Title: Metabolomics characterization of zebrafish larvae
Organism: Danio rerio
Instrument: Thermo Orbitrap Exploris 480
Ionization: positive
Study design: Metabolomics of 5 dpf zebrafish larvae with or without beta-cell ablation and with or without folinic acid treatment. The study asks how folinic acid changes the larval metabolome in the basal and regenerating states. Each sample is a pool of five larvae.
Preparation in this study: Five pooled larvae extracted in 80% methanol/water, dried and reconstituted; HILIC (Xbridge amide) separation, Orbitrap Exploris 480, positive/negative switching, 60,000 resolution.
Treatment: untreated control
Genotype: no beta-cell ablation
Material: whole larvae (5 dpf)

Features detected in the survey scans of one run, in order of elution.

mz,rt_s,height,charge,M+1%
716.748,557,1.1e5,-,-
83.224,557,1.1e5,-,-
532.824,557,9.8e4,-,-
849.700,557,9.6e4,-,-
758.729,557,9.3e4,-,-
709.739,557,9.1e4,-,-
194.033,558,1.7e5,-,-
274.852,558,1.5e5,-,-
159.113,559,8.1e4,-,-
96.928,560,5.6e5,-,-
294.929,560,1.9e5,-,-
211.194,560,1.3e5,-,-
616.785,560,8.7e4,-,-
84.044,560,8.2e4,-,-
138.920,560,8.0e4,-,-
250.808,560,8.9e4,-,-
309.974,561,8.8e4,-,-
250.153,562,4.2e5,-,-
356.855,562,2.5e5,-,-
314.845,562,8.8e4,-,-
274.910,563,4.9e5,-,-
454.833,563,1.1e5,-,-
276.908,563,1.1e5,-,-
402.879,563,9.3e4,-,-
204.928,564,7.8e5,-,-
212.197,564,4.7e5,-,-
156.042,564,4.3e5,-,-
496.901,564,3.2e5,-,-
482.885,564,1.7e5,-,-
438.859,564,1.2e5,-,-
594.878,564,1.2e5,-,-
288.889,564,1.1e5,-,-
260.894,564,1.0e5,-,-
498.898,564,9.3e4,-,-
298.871,564,8.0e4,-,-
340.881,564,3.7e5,-,-
384.908,564,3.5e5,-,-
196.878,564,3.0e5,-,-
466.911,564,2.4e5,-,-
164.992,564,2.0e5,-,-
